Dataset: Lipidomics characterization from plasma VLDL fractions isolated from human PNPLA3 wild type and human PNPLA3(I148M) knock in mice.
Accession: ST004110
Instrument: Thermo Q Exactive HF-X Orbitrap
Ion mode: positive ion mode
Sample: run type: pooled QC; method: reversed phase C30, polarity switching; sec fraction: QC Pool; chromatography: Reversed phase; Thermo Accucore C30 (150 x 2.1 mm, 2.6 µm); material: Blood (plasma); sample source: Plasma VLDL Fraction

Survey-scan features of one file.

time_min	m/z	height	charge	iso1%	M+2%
5.05	489.1456	7.2e5	-	-	-
5.05	577.1258	5.4e5	-	-	-
5.05	224.0624	4.5e5	-	-	-
5.05	285.0999	2.9e5	-	-	-
5.05	491.1435	2.2e5	-	-	-
5.05	684.2556	2.1e5	-	-	-
5.06	373.0798	9.5e5	-	-	-
5.06	401.0748	4.3e5	-	-	-
5.06	281.0536	3.4e5	-	-	-
5.06	322.0771	3.3e5	-	-	-
5.06	269.0685	2.4e5	-	-	-
5.06	389.1110	2.3e5	-	-	-
5.06	375.0948	2.0e5	-	-	-
5.06	359.0277	2.0e5	-	-	-
5.07	297.0820	8.2e5	-	-	-
5.07	299.0612	5.7e5	-	-	-
5.07	595.1541	4.6e5	-	-	-
5.07	287.0795	2.9e5	-	-	-
5.07	630.1435	2.5e5	-	-	-
5.08	670.2440	5.4e5	-	-	-
5.08	267.0894	3.5e5	-	-	-
5.08	248.0584	2.5e5	-	-	-
5.08	327.0559	2.0e5	1	36	-
5.08	490.1467	3.6e5	-	-	-
5.08	578.1264	3.4e5	1	55	-
5.10	693.2195	3.2e5	-	-	-
5.10	225.0602	3.1e5	-	-	-
5.10	671.2432	3.0e5	-	-	-
5.10	669.2212	2.7e5	-	-	-
5.11	594.1565	6.1e5	-	-	-
5.11	345.0666	4.9e5	-	-	-
5.11	342.1080	3.6e5	-	-	-
5.11	431.0851	3.0e5	-	-	-
5.11	374.0804	2.9e5	-	-	-
5.11	418.1247	2.7e5	-	-	-
5.11	343.1049	2.3e5	-	-	-
5.11	519.1379	2.2e5	-	-	-
5.12	374.0983	6.4e5	-	-	-
5.12	613.1663	4.3e5	-	-	-
5.12	630.1313	2.7e5	-	-	-
5.12	382.0437	2.6e5	-	-	-
5.12	214.3032	2.2e5	-	-	-
5.12	628.1463	5.2e5	-	-	-
5.12	634.1854	4.6e5	-	-	-
5.12	466.4093	3.8e5	-	-	-
5.12	659.2006	3.7e5	-	-	-
5.12	244.1903	2.7e5	-	-	-
5.12	375.0771	2.2e5	-	-	-
5.13	612.1682	6.2e5	-	-	-
5.13	638.1459	4.5e5	-	-	-
5.14	233.9144	3.7e5	-	-	-
5.14	252.9089	3.2e5	-	-	-
5.14	254.9069	3.0e5	-	-	-
5.14	235.9126	3.0e5	-	-	-
5.16	614.1664	2.1e5	1	37	-
5.18	658.1984	4.0e5	-	-	-
5.18	422.3832	3.1e5	1	27	-
5.21	214.2955	2.1e5	-	-	-
5.23	339.2865	2.2e5	1	18	-
5.29	430.3635	2.2e5	-	-	-
5.36	614.1422	2.0e5	-	-	-
5.46	284.2944	4.7e5	1	22	-
5.47	557.1717	4.4e5	-	-	-
5.52	558.1689	2.8e5	-	-	-
5.54	556.1712	9.2e5	-	-	-
5.76	525.1433	2.8e5	-	-	-
5.91	391.2836	7.5e5	-	-	-
5.99	543.0992	2.5e5	1	50	-
6.00	233.0781	4.4e5	-	-	-
6.00	392.2870	2.4e5	-	-	-
6.00	435.3211	1.9e5	-	-	-
6.02	436.3413	4.6e5	-	-	-
6.02	566.1754	9.0e5	-	-	-
6.02	503.1068	3.5e5	-	-	-
6.02	262.1127	2.8e5	-	-	-
6.02	454.2920	2.5e5	-	-	-
6.06	414.2689	2.8e5	-	-	-
6.06	559.0732	1.9e5	1	46	-
6.08	567.1760	4.5e5	-	-	-
6.09	675.1607	2.6e5	-	-	-
6.10	552.1597	5.9e5	1	50	-
6.10	524.1152	4.1e5	-	-	-
6.10	542.1392	3.3e5	-	-	-
6.13	568.1727	2.8e5	-	-	-
6.15	393.2970	7.6e5	-	-	-
6.15	552.4017	2.8e5	-	-	-
6.17	394.3007	1.9e5	-	-	-
6.19	371.3150	1.9e5	1	32	-
6.21	288.2528	2.0e5	-	-	-
6.21	425.2140	2.8e5	-	-	-
6.22	271.1511	5.9e5	1	12	-
6.22	725.6863	2.6e5	-	-	-
6.23	732.6602	1.0e6	-	-	-
6.23	745.6556	8.7e5	-	-	-
6.23	759.6711	2.6e5	-	-	-
6.24	715.2075	2.1e5	-	-	-
6.24	725.6063	3.3e5	-	-	-
6.24	250.1774	1.9e5	-	-	-
6.25	689.1974	5.3e5	1	64	37
6.25	366.1387	2.8e5	-	-	-
